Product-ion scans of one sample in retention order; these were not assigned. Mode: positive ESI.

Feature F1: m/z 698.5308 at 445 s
<mz_array>125.0954 143.0694 163.1496 177.0507 185.1299 283.1194 346.2116 346.2700 347.2236 347.2737 348.2602 349.2336 375.2482 487.2473</mz_array>
<intensity_array>3 3 4 4 4 3 4 100 18 24 5 3 28 3</intensity_array>

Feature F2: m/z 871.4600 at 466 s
<mz_array>114.0460 162.9049 199.0174 369.2137 377.2073 377.2651 378.2044 378.2684 379.2792 474.9815 519.2867 520.2335 607.3715 656.2432</mz_array>
<intensity_array>5 16 6 8 5 100 5 20 5 4 5 4 4 5</intensity_array>

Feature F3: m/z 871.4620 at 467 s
<mz_array>135.0854 159.1229 162.9033 180.9072 211.1354 264.2278 269.1356 331.2039 377.1396 377.2659 378.2666 379.2763 462.2672 665.3716</mz_array>
<intensity_array>3 5 11 3 6 5 4 4 6 100 14 4 4 3</intensity_array>

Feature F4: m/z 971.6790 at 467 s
<mz_array>177.0579 199.0212 200.0269 377.2699 378.2703 379.2712 441.3593 459.3815 615.4600 617.4021 618.4051 619.3712 619.4197 685.2172</mz_array>
<intensity_array>6 100 15 46 7 8 6 17 6 60 45 7 9 5</intensity_array>

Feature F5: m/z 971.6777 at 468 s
<mz_array>199.0200 202.1259 264.8195 327.2615 360.2221 377.2625 378.2694 459.3901 499.1724 577.4138 617.4059 618.3270 618.4005 619.3968</mz_array>
<intensity_array>100 6 5 4 4 49 12 8 5 5 67 6 23 14</intensity_array>

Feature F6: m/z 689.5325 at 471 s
<mz_array>233.1713 331.1982 332.2247 335.1973 335.2511 336.2626 337.2727 338.2771 377.2663 378.2697 379.2737</mz_array>
<intensity_array>2 3 9 2 28 5 3 2 100 37 2</intensity_array>

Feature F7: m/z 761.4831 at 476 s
<mz_array>176.9114 184.0750 189.0913 198.0795 209.1312 286.0399 717.4416 761.4871</mz_array>
<intensity_array>8 7 5 5 5 5 6 100</intensity_array>

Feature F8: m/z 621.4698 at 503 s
<mz_array>307.2260 337.2342 338.2368 351.9645 393.9651 413.9799 415.9678 455.9827 475.9951 477.9873 540.0097 541.0011 558.0173 621.4728</mz_array>
<intensity_array>6 67 11 7 11 6 7 12 10 22 55 6 18 100</intensity_array>

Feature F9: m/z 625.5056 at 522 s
<mz_array>201.1640 416.9726 424.1196 475.9915 477.9864 478.9812 540.0125 541.0027 558.0305 559.0215 621.9617 622.0290 623.0215 623.4172</mz_array>
<intensity_array>4 4 4 5 9 5 21 5 4 4 4 100 25 4</intensity_array>

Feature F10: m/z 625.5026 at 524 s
<mz_array>110.1070 261.2194 279.2340 297.2433 393.9662 415.9610 416.9696 475.9897 477.9971 540.0154 540.9972 622.0284 623.0232 623.4144</mz_array>
<intensity_array>6 10 14 7 8 7 10 12 9 23 7 100 26 9</intensity_array>

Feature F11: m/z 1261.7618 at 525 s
<mz_array>186.0774 204.0394 204.0844 259.2102 366.0755 366.1385 367.1423 368.1482 572.5259 1260.1035</mz_array>
<intensity_array>4 2 15 2 3 100 16 3 4 3</intensity_array>

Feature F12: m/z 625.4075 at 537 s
<mz_array>155.1057 199.0229 217.1198 272.9294 393.9750 415.9799 416.9632 475.9881 477.9850 540.0016 558.0157 622.0257 622.9787 623.0297</mz_array>
<intensity_array>7 5 4 6 10 6 5 6 6 9 10 100 5 37</intensity_array>

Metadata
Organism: Mus musculus
Instrument: maXis
Study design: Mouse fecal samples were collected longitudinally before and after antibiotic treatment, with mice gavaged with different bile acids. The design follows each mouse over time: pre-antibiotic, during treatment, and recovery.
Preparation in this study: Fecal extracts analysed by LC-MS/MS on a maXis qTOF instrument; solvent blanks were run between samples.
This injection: time: week 1; treatment: antibiotics (ampicillin, vancomycin, neomycin, metronidazole) and bile acid gavage; material: feces; method: maXis qTOF, LC-MS/MS
Data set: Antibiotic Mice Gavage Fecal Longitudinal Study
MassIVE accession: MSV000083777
